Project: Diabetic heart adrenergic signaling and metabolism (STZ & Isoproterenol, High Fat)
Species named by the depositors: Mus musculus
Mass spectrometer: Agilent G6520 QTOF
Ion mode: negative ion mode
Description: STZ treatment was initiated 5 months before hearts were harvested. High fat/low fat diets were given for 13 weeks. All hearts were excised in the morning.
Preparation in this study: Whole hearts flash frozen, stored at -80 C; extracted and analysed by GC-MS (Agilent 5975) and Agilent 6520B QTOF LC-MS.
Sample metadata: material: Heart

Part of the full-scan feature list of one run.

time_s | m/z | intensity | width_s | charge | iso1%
17 | 336.881 | 1.5e3 | 81 | - | -
37 | 262.993 | 1.5e3 | 48 | - | -
38 | 465.106 | 1.7e3 | 24 | - | -
45 | 249.021 | 1.6e3 | 12 | - | -
50 | 275.091 | 1.6e3 | 78 | - | -
75 | 367.225 | 1.5e3 | 69 | 1 | 27
75 | 262.992 | 1.5e3 | 62 | - | -
83 | 288.894 | 1.7e3 | 20 | - | -
83 | 465.108 | 1.7e3 | 33 | - | -
87 | 233.031 | 2.3e3 | 8 | - | -
94 | 345.071 | 1.5e3 | 96 | - | -
99 | 233.030 | 2.2e3 | 17 | - | -
101 | 599.205 | 2.1e3 | 100 | 1 | 46
101 | 329.270 | 1.6e3 | 80 | - | -
105 | 239.046 | 1.7e3 | 7 | - | -
105 | 223.016 | 1.6e3 | 9 | - | -
108 | 636.183 | 1.7e3 | 183 | - | -
108 | 367.224 | 1.5e3 | 37 | - | -
109 | 441.111 | 6.9e3 | 716 | - | -
113 | 465.109 | 1.8e3 | 56 | - | -
118 | 345.071 | 1.6e3 | 64 | - | -
124 | 288.892 | 1.7e3 | 15 | 1 | 19
128 | 389.289 | 2.1e3 | 9 | 1 | 30
129 | 406.138 | 2.2e3 | 190 | - | -
143 | 272.867 | 2.0e3 | 255 | - | -
163 | 465.110 | 1.6e3 | 14 | - | -
166 | 367.222 | 1.5e3 | 10 | 1 | 27
168 | 327.010 | 1.5e3 | 39 | - | -
168 | 288.892 | 1.4e3 | 12 | - | -
172 | 177.030 | 1.9e3 | 159 | - | -
174 | 275.090 | 1.9e3 | 245 | - | -
176 | 249.023 | 2.3e3 | 159 | - | -
180 | 465.112 | 1.5e3 | 21 | - | -
181 | 233.029 | 2.4e3 | 98 | - | -
186 | 262.994 | 1.4e3 | 32 | - | -
193 | 345.072 | 1.5e3 | 37 | - | -
213 | 249.024 | 2.2e3 | 20 | - | -
214 | 329.270 | 1.6e3 | 180 | - | -
221 | 274.037 | 1.7e3 | 215 | - | -
224 | 465.113 | 1.4e3 | 18 | - | -
230 | 233.029 | 2.0e3 | 50 | - | -
231 | 327.011 | 1.7e3 | 68 | - | -
241 | 255.218 | 5.4e3 | 20 | 1 | 19
244 | 465.115 | 1.6e3 | 14 | - | -
248 | 327.013 | 1.4e3 | 10 | - | -
254 | 283.248 | 5.0e3 | 24 | 1 | 28
281 | 233.030 | 2.4e3 | 28 | - | -
284 | 249.023 | 2.6e3 | 232 | - | -
290 | 465.108 | 1.4e3 | 9 | - | -
296 | 288.893 | 1.6e3 | 139 | - | -
299 | 327.010 | 1.8e3 | 65 | - | -
302 | 233.027 | 1.8e3 | 17 | - | -
305 | 177.030 | 1.7e3 | 100 | - | -
305 | 367.224 | 1.4e3 | 104 | - | -
312 | 345.071 | 1.8e3 | 70 | - | -
313 | 289.044 | 2.4e3 | 43 | - | -
315 | 193.042 | 1.5e3 | 242 | - | -
317 | 288.893 | 1.5e3 | 39 | - | -
319 | 177.028 | 1.5e3 | 11 | - | -
322 | 232.986 | 2.6e3 | 82 | - | -
322 | 389.288 | 1.5e3 | 360 | - | -
326 | 345.068 | 1.4e3 | 4 | - | -
329 | 232.985 | 2.4e3 | 64 | - | -
337 | 327.014 | 1.7e3 | 22 | - | -
339 | 248.959 | 1.8e3 | 100 | - | -
345 | 289.044 | 2.7e3 | 238 | - | -
350 | 233.031 | 1.9e3 | 11 | - | -
351 | 275.091 | 1.6e3 | 110 | - | -
357 | 161.831 | 1.7e3 | 543 | - | -
358 | 465.112 | 1.5e3 | 35 | - | -
360 | 275.088 | 1.5e3 | 11 | - | -
365 | 233.028 | 1.8e3 | 12 | - | -
365 | 345.073 | 1.5e3 | 37 | - | -
381 | 275.092 | 1.6e3 | 7 | - | -
392 | 233.030 | 1.8e3 | 24 | - | -
405 | 177.029 | 1.5e3 | 91 | - | -
411 | 345.070 | 1.5e3 | 23 | - | -
415 | 233.030 | 1.9e3 | 40 | - | -
428 | 208.058 | 2.1e3 | 388 | - | -
428 | 136.881 | 2.0e3 | 461 | - | -
429 | 248.958 | 1.6e3 | 73 | - | -
430 | 177.031 | 1.7e3 | 14 | - | -
446 | 807.956 | 1.5e3 | 229 | - | -
460 | 637.180 | 1.6e3 | 466 | - | -
461 | 345.074 | 1.5e3 | 26 | - | -
465 | 177.029 | 1.6e3 | 130 | - | -
467 | 233.029 | 2.2e3 | 92 | - | -
483 | 232.986 | 2.4e3 | 110 | - | -
489 | 288.893 | 1.5e3 | 136 | - | -
498 | 275.090 | 1.5e3 | 81 | - | -
515 | 248.959 | 1.6e3 | 30 | - | -
528 | 232.985 | 2.4e3 | 90 | - | -
534 | 347.070 | 1.5e3 | 11 | - | -
537 | 275.089 | 1.7e3 | 21 | - | -
554 | 635.180 | 3.2e3 | 704 | - | -
559 | 276.037 | 1.4e3 | 15 | - | -
563 | 347.071 | 1.5e3 | 26 | - | -
564 | 255.218 | 3.6e3 | 249 | - | -
568 | 289.046 | 1.8e3 | 16 | - | -
571 | 248.958 | 1.6e3 | 155 | - | -
571 | 275.090 | 1.5e3 | 30 | - | -
573 | 233.029 | 1.9e3 | 95 | - | -
579 | 637.179 | 1.8e3 | 220 | - | -
580 | 347.070 | 1.7e3 | 11 | - | -
590 | 289.048 | 1.7e3 | 32 | - | -
601 | 232.984 | 2.0e3 | 17 | - | -
604 | 636.182 | 1.8e3 | 202 | - | -
611 | 285.082 | 1.6e3 | 146 | - | -
613 | 275.089 | 1.4e3 | 22 | - | -
614 | 347.074 | 1.8e3 | 37 | - | -
618 | 232.985 | 1.9e3 | 25 | - | -
619 | 289.048 | 1.8e3 | 40 | - | -
627 | 194.896 | 2.6e3 | 59 | - | -
627 | 250.967 | 1.7e3 | 105 | - | -
628 | 331.085 | 1.5e3 | 40 | - | -
637 | 326.011 | 1.5e3 | 44 | - | -
639 | 274.037 | 4.6e3 | 336 | - | -
639 | 233.030 | 1.8e3 | 18 | - | -
641 | 141.007 | 3.7e3 | 226 | - | -
641 | 391.264 | 1.8e3 | 37 | - | -
642 | 249.023 | 3.7e3 | 369 | - | -
643 | 487.258 | 2.0e3 | 22 | - | -
644 | 258.904 | 1.5e3 | 9 | - | -
645 | 276.035 | 1.8e3 | 82 | - | -
645 | 331.087 | 1.5e3 | 26 | - | -
647 | 636.183 | 1.4e3 | 111 | - | -
648 | 461.255 | 1.5e3 | 10 | - | -
649 | 232.983 | 1.7e3 | 33 | - | -
657 | 317.078 | 1.4e3 | 21 | - | -
663 | 247.027 | 8.3e3 | 442 | 1 | 19
670 | 329.075 | 1.6e3 | 282 | - | -
672 | 391.261 | 1.5e3 | 11 | - | -
673 | 447.248 | 1.5e3 | 15 | - | -
675 | 134.884 | 5.2e3 | 789 | - | -
675 | 517.249 | 1.6e3 | 78 | 1 | 47
680 | 170.821 | 2.4e3 | 194 | - | -
680 | 515.255 | 1.7e3 | 56 | - | -
682 | 136.880 | 2.1e3 | 156 | - | -
684 | 327.009 | 2.9e3 | 178 | 1 | 23
691 | 160.831 | 1.8e3 | 148 | - | -
692 | 317.078 | 1.7e3 | 143 | - | -
696 | 197.795 | 2.7e3 | 186 | - | -
697 | 276.034 | 2.3e3 | 59 | - | -
699 | 174.048 | 1.9e3 | 367 | - | -
700 | 331.086 | 1.9e3 | 60 | - | -
700 | 391.265 | 1.4e3 | 38 | - | -
701 | 347.073 | 2.5e3 | 239 | - | -
702 | 195.798 | 2.1e3 | 139 | - | -
706 | 488.239 | 1.4e3 | 36 | - | -
710 | 250.967 | 2.1e3 | 72 | - | -
710 | 132.859 | 2.1e3 | 170 | - | -
711 | 472.224 | 1.7e3 | 100 | - | -
712 | 517.252 | 1.9e3 | 22 | 1 | 37
712 | 502.230 | 1.8e3 | 95 | - | -
712 | 162.828 | 1.8e3 | 170 | - | -
712 | 271.086 | 1.6e3 | 10 | - | -
713 | 219.831 | 1.4e3 | 125 | - | -
715 | 388.113 | 2.6e3 | 461 | - | -
721 | 172.819 | 1.8e3 | 196 | - | -
722 | 345.071 | 5.3e3 | 513 | - | -
722 | 258.906 | 1.8e3 | 68 | - | -
725 | 965.959 | 1.6e3 | 159 | 1 | 27
725 | 168.825 | 1.5e3 | 141 | - | -
726 | 488.246 | 1.6e3 | 25 | - | -
726 | 276.032 | 1.6e3 | 28 | - | -
728 | 513.269 | 1.7e3 | 97 | - | -
729 | 271.086 | 1.5e3 | 8 | - | -
730 | 463.256 | 1.7e3 | 18 | - | -
732 | 211.066 | 1.4e3 | 100 | - | -
732 | 257.804 | 1.4e3 | 101 | - | -
733 | 250.967 | 2.1e3 | 51 | - | -
734 | 531.261 | 1.6e3 | 28 | 1 | 47
737 | 449.265 | 1.7e3 | 53 | - | -
737 | 959.933 | 1.5e3 | 186 | - | -
740 | 488.251 | 1.8e3 | 27 | - | -
742 | 255.807 | 1.5e3 | 55 | - | -
743 | 529.262 | 2.0e3 | 96 | - | -
748 | 276.036 | 1.7e3 | 10 | - | -
748 | 473.251 | 1.5e3 | 28 | - | -
750 | 271.084 | 1.6e3 | 107 | - | -
751 | 475.274 | 1.5e3 | 7 | - | -
752 | 529.267 | 1.7e3 | 13 | - | -
753 | 447.248 | 2.4e3 | 83 | - | -
753 | 486.227 | 1.6e3 | 131 | - | -
756 | 519.086 | 2.1e3 | 308 | - | -
757 | 194.896 | 2.4e3 | 160 | - | -
759 | 276.034 | 1.6e3 | 116 | - | -
762 | 444.217 | 1.7e3 | 90 | - | -
763 | 331.088 | 1.4e3 | 4 | - | -
767 | 325.007 | 6.6e3 | 605 | - | -
769 | 434.271 | 1.6e3 | 41 | - | -
769 | 460.208 | 1.4e3 | 29 | - | -
770 | 431.155 | 1.5e3 | 47 | - | -
773 | 317.080 | 1.4e3 | 13 | - | -
774 | 463.254 | 2.1e3 | 36 | 1 | 30
776 | 390.110 | 1.4e3 | 57 | - | -
777 | 531.265 | 1.6e3 | 29 | - | -
778 | 470.233 | 2.7e3 | 461 | - | -
778 | 435.259 | 1.6e3 | 35 | - | -
781 | 214.901 | 1.8e3 | 69 | - | -
782 | 488.255 | 2.0e3 | 35 | - | -
784 | 529.265 | 2.0e3 | 44 | - | -
784 | 673.330 | 1.7e3 | 99 | - | -
784 | 446.216 | 1.4e3 | 24 | - | -
785 | 252.997 | 1.7e3 | 9 | - | -
789 | 472.226 | 1.8e3 | 53 | - | -
790 | 490.257 | 1.5e3 | 14 | - | -
792 | 275.204 | 1.6e3 | 49 | - | -
795 | 331.086 | 1.6e3 | 15 | - | -
798 | 250.967 | 2.2e3 | 35 | - | -
798 | 473.253 | 1.8e3 | 69 | - | -
801 | 209.921 | 1.4e3 | 131 | - | -
801 | 491.246 | 1.4e3 | 31 | - | -
802 | 326.011 | 1.4e3 | 70 | - | -
803 | 463.254 | 2.0e3 | 19 | - | -
805 | 444.217 | 2.1e3 | 36 | - | -
809 | 331.088 | 1.5e3 | 45 | - | -
811 | 505.254 | 1.5e3 | 57 | - | -
811 | 504.263 | 1.4e3 | 20 | - | -
812 | 501.242 | 3.0e3 | 409 | - | -
812 | 490.259 | 1.5e3 | 43 | - | -
813 | 486.230 | 1.5e3 | 28 | - | -
814 | 474.229 | 1.4e3 | 14 | - | -
820 | 327.004 | 2.9e3 | 411 | - | -
820 | 472.227 | 1.7e3 | 55 | - | -
821 | 529.264 | 2.0e3 | 60 | - | -
823 | 250.967 | 2.3e3 | 332 | - | -
823 | 444.216 | 1.8e3 | 9 | - | -
823 | 462.246 | 1.6e3 | 39 | - | -
823 | 475.271 | 1.4e3 | 22 | - | -
825 | 463.252 | 2.3e3 | 28 | - | -
828 | 444.222 | 1.8e3 | 10 | - | -
828 | 505.249 | 1.6e3 | 35 | - | -
828 | 531.267 | 1.5e3 | 26 | - | -
830 | 491.244 | 1.6e3 | 22 | - | -
831 | 310.885 | 1.7e3 | 52 | - | -
834 | 517.254 | 2.2e3 | 152 | - | -
835 | 444.213 | 1.6e3 | 8 | - | -
836 | 462.241 | 1.5e3 | 7 | - | -
836 | 459.275 | 1.5e3 | 8 | - | -
838 | 310.885 | 1.6e3 | 23 | - | -
839 | 211.066 | 1.5e3 | 103 | - | -
840 | 194.895 | 2.1e3 | 11 | - | -
840 | 504.268 | 1.4e3 | 20 | - | -
845 | 459.283 | 1.7e3 | 18 | - | -
848 | 486.229 | 1.6e3 | 63 | - | -
849 | 635.328 | 2.3e3 | 396 | - | -
849 | 405.138 | 1.6e3 | 64 | - | -
850 | 194.899 | 2.1e3 | 10 | - | -
851 | 390.233 | 2.4e3 | 102 | - | -
853 | 503.252 | 3.9e3 | 477 | - | -
853 | 347.076 | 1.9e3 | 4 | - | -
854 | 255.218 | 1.7e3 | 135 | - | -
856 | 472.227 | 1.7e3 | 21 | - | -
857 | 262.991 | 1.5e3 | 62 | - | -
858 | 435.260 | 2.4e3 | 66 | - | -
861 | 174.944 | 2.2e3 | 192 | - | -
864 | 490.265 | 1.7e3 | 39 | - | -
866 | 194.899 | 2.1e3 | 7 | - | -
866 | 477.248 | 1.4e3 | 12 | - | -
867 | 491.246 | 1.8e3 | 35 | - | -
868 | 310.887 | 1.8e3 | 20 | - | -
868 | 459.279 | 1.7e3 | 14 | - | -
869 | 673.329 | 1.6e3 | 30 | - | -
870 | 519.085 | 1.7e3 | 66 | - | -
870 | 475.271 | 1.6e3 | 43 | - | -
871 | 435.261 | 2.2e3 | 23 | - | -
871 | 462.250 | 1.9e3 | 58 | - | -
872 | 476.299 | 1.8e3 | 16 | - | -
873 | 331.085 | 1.5e3 | 46 | - | -
874 | 194.900 | 2.2e3 | 5 | - | -
875 | 504.264 | 1.5e3 | 24 | - | -
876 | 448.251 | 1.4e3 | 42 | - | -
878 | 214.902 | 1.8e3 | 7 | - | -
879 | 194.897 | 2.2e3 | 13 | - | -
879 | 476.307 | 1.7e3 | 8 | - | -
879 | 490.260 | 1.6e3 | 10 | - | -
880 | 463.256 | 2.5e3 | 31 | - | -
881 | 446.218 | 1.4e3 | 59 | - | -
882 | 390.232 | 2.4e3 | 18 | - | -
882 | 472.228 | 1.8e3 | 97 | - | -
884 | 339.016 | 2.6e3 | 449 | - | -
885 | 617.319 | 1.6e3 | 299 | - | -
885 | 490.268 | 1.6e3 | 11 | - | -
888 | 447.252 | 3.7e3 | 475 | - | -
888 | 529.260 | 1.8e3 | 13 | - | -
888 | 582.342 | 1.5e3 | 70 | - | -
889 | 347.073 | 2.2e3 | 50 | - | -
889 | 476.307 | 1.4e3 | 10 | - | -
893 | 444.220 | 1.9e3 | 59 | - | -
893 | 504.269 | 1.5e3 | 21 | - | -
894 | 477.245 | 1.6e3 | 5 | - | -
894 | 404.211 | 1.4e3 | 21 | - | -
896 | 517.257 | 2.2e3 | 113 | - | -
897 | 505.253 | 1.8e3 | 73 | 1 | 47
900 | 276.034 | 1.5e3 | 44 | - | -
901 | 331.086 | 1.4e3 | 38 | - | -
904 | 490.263 | 1.8e3 | 18 | - | -
905 | 194.898 | 2.2e3 | 24 | - | -
905 | 416.249 | 2.0e3 | 398 | - | -
906 | 463.254 | 2.8e3 | 15 | - | -
907 | 446.211 | 1.6e3 | 9 | - | -
908 | 390.234 | 2.8e3 | 359 | - | -
909 | 581.341 | 3.1e3 | 406 | - | -
911 | 446.222 | 1.6e3 | 36 | - | -
911 | 491.247 | 1.5e3 | 16 | - | -
911 | 486.230 | 1.4e3 | 141 | - | -
912 | 459.282 | 1.8e3 | 68 | - | -
912 | 475.267 | 1.5e3 | 40 | - | -
915 | 214.902 | 1.7e3 | 11 | - | -
917 | 432.242 | 1.4e3 | 68 | - | -
920 | 530.288 | 1.8e3 | 80 | - | -
921 | 673.329 | 1.6e3 | 67 | - | -
922 | 515.260 | 2.8e3 | 421 | - | -
924 | 529.265 | 1.9e3 | 249 | - | -
924 | 502.237 | 1.5e3 | 7 | - | -
926 | 444.219 | 2.0e3 | 28 | - | -
927 | 473.255 | 2.2e3 | 113 | - | -
930 | 194.897 | 2.0e3 | 7 | - | -
930 | 505.253 | 2.0e3 | 18 | - | -
932 | 490.264 | 1.9e3 | 31 | - | -
934 | 174.047 | 1.5e3 | 189 | - | -
935 | 433.275 | 1.1e4 | 457 | - | -
939 | 331.087 | 1.7e3 | 35 | - | -
940 | 446.216 | 1.6e3 | 23 | - | -
940 | 459.276 | 1.6e3 | 11 | - | -
943 | 530.295 | 1.8e3 | 9 | - | -
949 | 448.251 | 1.5e3 | 16 | - | -
950 | 504.267 | 1.7e3 | 54 | - | -
953 | 959.935 | 1.5e3 | 126 | - | -
954 | 268.886 | 2.0e3 | 195 | - | -
954 | 491.247 | 1.6e3 | 18 | - | -
955 | 276.037 | 1.5e3 | 18 | - | -
956 | 504.267 | 1.8e3 | 44 | - | -
959 | 505.255 | 1.9e3 | 56 | - | -
959 | 174.947 | 1.5e3 | 15 | - | -
963 | 475.272 | 1.5e3 | 34 | - | -
965 | 459.282 | 1.8e3 | 27 | - | -
965 | 504.275 | 1.7e3 | 28 | - | -
967 | 196.980 | 1.5e3 | 21 | - | -
970 | 435.261 | 2.8e3 | 103 | - | -
974 | 499.255 | 1.5e3 | 114 | - | -
975 | 347.073 | 2.0e3 | 59 | - | -
975 | 491.245 | 1.9e3 | 61 | - | -
975 | 502.245 | 1.4e3 | 13 | - | -
976 | 450.292 | 1.9e3 | 12 | - | -
976 | 530.291 | 1.8e3 | 41 | - | -
978 | 262.991 | 1.4e3 | 79 | - | -
980 | 487.260 | 9.3e3 | 418 | 1 | 35
981 | 434.276 | 3.6e3 | 415 | - | -
981 | 472.226 | 1.7e3 | 29 | - | -
982 | 317.078 | 1.5e3 | 206 | - | -
983 | 444.220 | 2.4e3 | 223 | - | -
985 | 473.255 | 2.3e3 | 24 | - | -
987 | 462.248 | 2.6e3 | 276 | - | -
989 | 499.258 | 1.4e3 | 20 | - | -
990 | 505.259 | 1.6e3 | 12 | - | -
991 | 459.279 | 1.5e3 | 57 | - | -
993 | 435.263 | 2.9e3 | 23 | 1 | 25
994 | 194.894 | 2.1e3 | 6 | - | -
995 | 477.245 | 1.6e3 | 37 | - | -
997 | 513.271 | 2.5e3 | 373 | - | -
998 | 530.296 | 1.7e3 | 16 | - | -
999 | 449.269 | 3.8e3 | 483 | - | -
1000 | 504.274 | 2.0e3 | 42 | - | -
1000 | 418.211 | 1.5e3 | 21 | - | -
1001 | 475.272 | 1.5e3 | 4 | - | -
1005 | 490.264 | 2.0e3 | 110 | - | -
1007 | 194.906 | 1.7e3 | 10 | - | -
1011 | 517.258 | 1.9e3 | 138 | - | -
1011 | 475.270 | 1.5e3 | 25 | - | -
1012 | 489.255 | 5.5e3 | 427 | - | -
1014 | 505.253 | 1.5e3 | 10 | - | -
1015 | 331.086 | 1.4e3 | 29 | - | -
1016 | 276.034 | 1.5e3 | 32 | - | -
1016 | 326.008 | 1.4e3 | 100 | - | -
1019 | 446.220 | 1.5e3 | 83 | - | -
1020 | 473.253 | 2.2e3 | 92 | - | -
1020 | 505.261 | 1.7e3 | 8 | - | -
1020 | 472.227 | 1.5e3 | 17 | - | -
1024 | 435.262 | 2.8e3 | 76 | - | -
1028 | 476.309 | 2.2e3 | 196 | - | -
1028 | 262.991 | 1.6e3 | 85 | - | -
1029 | 364.219 | 1.9e3 | 257 | - | -
1030 | 249.024 | 2.0e3 | 166 | - | -
1030 | 326.008 | 1.5e3 | 61 | - | -
1034 | 194.895 | 1.6e3 | 8 | - | -
1036 | 530.293 | 1.9e3 | 40 | - | -
1037 | 116.950 | 1.4e3 | 72 | - | -
1038 | 194.901 | 2.0e3 | 7 | - | -
1039 | 472.223 | 1.7e3 | 10 | - | -
1040 | 504.273 | 2.0e3 | 54 | - | -
1040 | 477.252 | 1.6e3 | 18 | - | -
1043 | 517.254 | 1.6e3 | 14 | - | -
1045 | 491.247 | 1.6e3 | 26 | - | -
1046 | 347.074 | 1.9e3 | 146 | - | -
1046 | 312.888 | 1.5e3 | 26 | - | -
1048 | 463.250 | 3.6e3 | 217 | - | -
1050 | 530.292 | 1.6e3 | 17 | - | -
1052 | 407.260 | 1.1e4 | 399 | - | -
